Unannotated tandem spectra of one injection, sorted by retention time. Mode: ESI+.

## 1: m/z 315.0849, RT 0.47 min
    (59.0609, 16)
    (59.0678, 16)
    (88.1140, 28)
    (88.1229, 5)
    (134.9878, 17)
    (150.9761, 13)
    (158.0684, 14)
    (159.0308, 10)
    (174.0976, 18)
    (182.0719, 7)
    (203.0022, 15)
    (219.0655, 16)
    (238.0816, 13)
    (239.0811, 17)
    (240.0904, 8)
    (243.1003, 4)
    (243.1124, 13)
    (244.1214, 4)
    (257.1642, 17)
    (297.1288, 26)
    (298.1804, 14)
    (315.0855, 100)

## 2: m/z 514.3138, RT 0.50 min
    (55.0583, 1)
    (83.0870, 2)
    (100.1135, 19)
    (119.0865, 8)
    (135.0806, 2)
    (281.1404, 2)
    (415.2112, 18)
    (514.3154, 100)

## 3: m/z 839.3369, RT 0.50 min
    (425.1349, 36)
    (453.1656, 100)
    (839.3367, 12)

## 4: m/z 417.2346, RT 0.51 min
    (91.0571, 4)
    (118.0751, 6)
    (119.0857, 100)
    (120.0899, 73)
    (121.0931, 21)
    (135.0795, 8)
    (136.0877, 3)
    (281.1403, 4)
    (282.1364, 7)
    (297.1351, 5)
    (357.0979, 4)

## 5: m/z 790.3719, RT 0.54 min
    (105.0717, 5)
    (121.0656, 3)
    (267.1235, 6)
    (387.1798, 100)
    (404.2070, 54)
    (453.1637, 5)
    (454.1746, 4)
    (790.3755, 23)

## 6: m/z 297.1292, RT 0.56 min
    (105.0714, 17)
    (133.0648, 100)
    (149.0274, 8)
    (196.1095, 4)
    (279.1275, 19)
    (279.2336, 4)
    (281.0503, 9)

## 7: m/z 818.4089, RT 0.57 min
    (119.0865, 11)
    (281.1382, 5)
    (387.1795, 25)
    (404.2060, 15)
    (415.2115, 100)
    (432.2377, 51)
    (818.4074, 29)

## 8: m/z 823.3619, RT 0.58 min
    (409.1626, 23)
    (437.1930, 100)
    (823.3620, 28)

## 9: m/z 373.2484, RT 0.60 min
    (88.1135, 100)
    (115.0523, 4)
    (143.0441, 4)
    (178.0311, 6)
    (201.0522, 31)
    (286.1429, 95)
    (286.1828, 4)
    (343.0773, 4)
    (356.1107, 7)
    (373.2461, 91)

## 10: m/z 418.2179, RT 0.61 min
    (91.0567, 4)
    (105.0742, 2)
    (107.0852, 2)
    (108.0941, 3)
    (119.0858, 54)
    (120.0890, 47)
    (121.0924, 12)
    (133.0618, 2)
    (135.0775, 4)
    (136.0842, 6)
    (137.0862, 2)
    (281.1445, 3)
    (283.1448, 2)
    (284.1498, 3)
    (297.1146, 3)
    (383.2232, 5)
    (400.2027, 2)
    (401.1829, 7)
    (401.2027, 7)
    (418.2190, 100)

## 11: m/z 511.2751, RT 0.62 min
    (97.0769, 24)
    (437.1924, 30)
    (451.1577, 4)
    (453.1659, 100)
    (476.2555, 3)
    (511.2731, 22)

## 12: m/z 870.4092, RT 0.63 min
    (453.1651, 19)
    (454.1691, 41)
    (455.1668, 100)
    (456.1694, 79)

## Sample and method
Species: Rattus norvegicus
Method: RP LC-QTOF
Material: plasma
Title: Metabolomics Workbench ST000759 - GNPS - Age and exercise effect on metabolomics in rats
